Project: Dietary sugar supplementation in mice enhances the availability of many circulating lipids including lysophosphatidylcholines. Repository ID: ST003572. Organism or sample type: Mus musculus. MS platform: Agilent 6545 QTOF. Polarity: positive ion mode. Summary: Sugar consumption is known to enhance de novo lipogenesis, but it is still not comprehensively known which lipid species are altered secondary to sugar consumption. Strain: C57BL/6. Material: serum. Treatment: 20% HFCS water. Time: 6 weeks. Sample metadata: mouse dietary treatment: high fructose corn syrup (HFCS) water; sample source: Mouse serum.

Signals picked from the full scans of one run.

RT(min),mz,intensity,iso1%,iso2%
0.68,566.8,3.6e2,-,-
0.68,764.8,3.3e2,-,-
0.72,390.9,3.8e2,-,-
0.79,880.8,3.3e2,-,-
0.84,440.9,4.2e2,-,-
0.85,412.9,3.4e2,-,-
0.91,390.9,3.9e2,-,-
0.91,1254.7,3.6e2,-,-
0.92,529.4,3.6e2,-,-
0.92,487.4,3.8e2,-,-
0.94,804.5,3.2e2,-,-
0.97,748.8,1.4e3,-,-
1.02,880.8,3.4e2,-,-
1.04,566.8,3.1e2,-,-
1.09,214.9,3.1e2,-,-
1.10,880.8,3.6e2,-,-
1.11,412.9,4.2e2,-,-
1.11,1452.7,3.1e2,-,-
1.16,440.9,4.3e2,-,-
1.16,804.5,3.4e2,-,-
1.16,848.5,3.1e2,-,-
1.17,588.8,3.2e2,-,-
1.25,243.2,9.0e2,-,-
1.26,768.5,1.3e3,37,-
1.26,1100.3,6.7e2,53,-
1.26,362.8,6.6e2,-,-
1.26,1171.3,1.5e3,54,-
1.26,361.3,6.2e2,-,-
1.26,1153.4,4.0e2,-,-
1.26,804.5,3.4e2,-,-
1.28,995.3,1.7e3,46,-
1.28,565.3,3.8e2,-,-
1.29,1347.2,3.8e2,-,-
1.29,225.1,3.5e2,-,-
1.30,174.1,9.3e2,-,-
1.30,185.1,8.6e2,-,-
1.30,325.1,6.5e2,-,-
1.30,356.1,3.9e2,-,-
1.30,585.4,3.4e2,-,-
1.30,202.1,3.0e2,-,-
1.31,154.1,1.8e3,-,-
1.31,290.2,1.2e3,-,-
1.31,233.1,1.2e3,-,-
1.31,203.2,9.7e2,-,-
1.31,156.1,5.9e2,-,-
1.31,176.1,9.8e2,-,-
1.31,262.2,6.4e2,-,-
1.31,213.1,5.6e2,-,-
1.31,276.2,3.8e2,-,-
1.31,760.5,3.4e2,-,-
1.31,201.1,3.2e2,-,-
1.32,232.2,2.0e3,-,-
1.32,170.1,1.1e3,-,-
1.32,241.2,1.0e3,-,-
1.32,158.1,8.6e2,-,-
1.32,229.1,6.8e2,-,-
1.32,187.1,5.7e2,-,-
1.32,196.1,5.5e2,-,-
1.32,182.1,5.4e2,-,-
1.32,199.1,5.4e2,-,-
1.32,222.1,4.6e2,-,-
1.32,193.1,4.1e2,-,-
1.32,276.1,3.8e2,-,-
1.32,214.1,3.8e2,-,-
1.32,1193.3,3.7e2,-,-
1.32,892.5,3.5e2,-,-
1.32,264.1,3.1e2,-,-
1.32,165.1,3.0e2,-,-
1.33,154.1,1.9e3,-,-
1.33,185.1,1.2e3,-,-
1.33,198.1,1.2e3,-,-
1.33,171.1,1.2e3,-,-
1.33,153.1,1.0e3,-,-
1.33,302.2,9.5e2,-,-
1.33,599.4,9.4e2,43,-
1.33,208.1,8.7e2,-,-
1.33,201.1,7.0e2,-,-
1.33,182.1,7.0e2,-,-
1.33,180.1,6.1e2,-,-
1.33,404.2,5.5e2,-,-
1.33,222.1,5.1e2,-,-
1.33,213.1,4.7e2,-,-
1.33,174.1,4.4e2,-,-
1.33,666.4,4.4e2,-,-
1.33,199.1,3.9e2,-,-
1.33,268.2,3.0e2,-,-
1.34,158.1,1.8e3,-,-
1.34,154.1,1.7e3,-,-
1.34,216.2,9.6e2,-,-
1.34,216.1,9.3e2,-,-
1.34,169.1,9.3e2,-,-
1.34,196.1,8.8e2,-,-
1.34,402.2,8.6e2,-,-
1.34,297.1,8.6e2,-,-
1.34,740.5,7.9e2,46,-
1.34,169.1,7.9e2,-,-
1.34,181.1,7.8e2,-,-
1.34,358.2,7.4e2,-,-
1.34,622.4,6.0e2,-,-
1.34,157.1,5.9e2,-,-
1.34,179.1,5.8e2,-,-
1.34,267.1,5.4e2,-,-
1.34,318.2,5.2e2,-,-
1.34,212.1,5.2e2,-,-
1.34,265.0,4.9e2,-,-
1.34,238.2,4.9e2,-,-
1.34,172.1,4.8e2,-,-
1.34,200.1,4.8e2,-,-
1.34,211.1,4.5e2,-,-
1.34,210.1,4.5e2,-,-
1.34,184.2,4.3e2,-,-
1.34,171.1,4.3e2,-,-
1.34,393.2,4.2e2,-,-
1.34,235.1,3.8e2,-,-
1.34,234.1,3.6e2,-,-
1.34,237.1,3.6e2,-,-
1.34,234.2,3.3e2,-,-
1.34,292.2,3.3e2,-,-
1.34,246.1,3.2e2,-,-
1.34,178.1,3.2e2,-,-
1.35,363.2,1.8e3,-,-
1.35,151.1,1.6e3,-,-
1.35,235.2,1.5e3,-,-
1.35,241.2,1.5e3,-,-
1.35,164.1,1.5e3,-,-
1.35,167.1,1.4e3,-,-
1.35,166.1,1.2e3,-,-
1.35,150.1,1.1e3,-,-
1.35,152.1,1.1e3,-,-
1.35,188.1,1.1e3,-,-
1.35,156.1,1.0e3,-,-
1.35,534.3,9.9e2,-,-
1.35,155.1,9.9e2,-,-
1.35,451.2,8.4e2,-,-
1.35,490.3,8.2e2,-,-
1.35,179.1,8.0e2,-,-
1.35,183.1,7.6e2,-,-
1.35,578.3,7.0e2,-,-
1.35,199.1,6.6e2,-,-
1.35,242.1,6.6e2,-,-
1.35,197.1,6.1e2,-,-
1.35,253.1,6.0e2,-,-
1.35,209.1,5.9e2,-,-
1.35,155.1,5.7e2,-,-
1.35,233.2,5.6e2,-,-
1.35,309.2,5.5e2,-,-
1.35,784.5,4.9e2,-,-
1.35,242.2,4.8e2,-,-
1.35,188.1,4.6e2,-,-
1.35,190.1,4.5e2,-,-
1.35,401.3,4.4e2,-,-
1.35,172.1,4.3e2,-,-
1.35,421.2,4.1e2,-,-
1.35,224.1,3.7e2,-,-
1.35,191.1,3.6e2,-,-
1.35,178.1,3.4e2,-,-
1.35,828.5,3.4e2,-,-
1.36,180.1,1.5e3,-,-
1.36,153.1,1.4e3,-,-
1.36,203.0,8.1e2,-,-
1.36,210.2,7.6e2,-,-
1.36,197.2,7.1e2,-,-
1.36,181.2,5.7e2,-,-
1.36,151.1,5.2e2,-,-
1.36,253.2,4.9e2,-,-
1.36,198.2,4.8e2,-,-
1.36,172.1,4.8e2,-,-
1.36,159.1,4.3e2,-,-
1.36,252.2,4.0e2,-,-
1.36,200.1,3.4e2,-,-
1.36,489.3,3.2e2,-,-
1.36,551.3,3.0e2,-,-
1.36,232.2,1.9e3,-,-
1.36,226.1,1.6e3,-,-
1.36,152.1,1.2e3,-,-
1.36,446.3,9.8e2,-,-
1.36,184.1,9.4e2,-,-
1.36,594.4,7.6e2,-,-
1.36,167.1,7.6e2,-,-
1.36,503.3,7.4e2,-,-
1.36,341.1,6.9e2,-,-
1.36,189.1,5.8e2,-,-
1.36,237.2,4.9e2,-,-
1.36,251.1,4.6e2,-,-
1.36,187.1,4.5e2,-,-
1.36,384.2,4.4e2,-,-
1.36,682.4,4.0e2,-,-
1.36,189.1,4.0e2,-,-
1.36,173.1,3.9e2,-,-
1.36,201.2,3.9e2,-,-
1.36,583.3,3.2e2,-,-
1.37,214.1,1.3e3,-,-
1.37,191.0,1.3e3,-,-
1.37,696.4,1.2e3,41,-
1.37,506.3,7.7e2,-,-
1.37,150.1,7.3e2,-,-
1.37,495.2,6.7e2,-,-
1.37,168.1,5.7e2,-,-
1.37,348.1,5.7e2,-,-
1.37,208.1,4.7e2,-,-
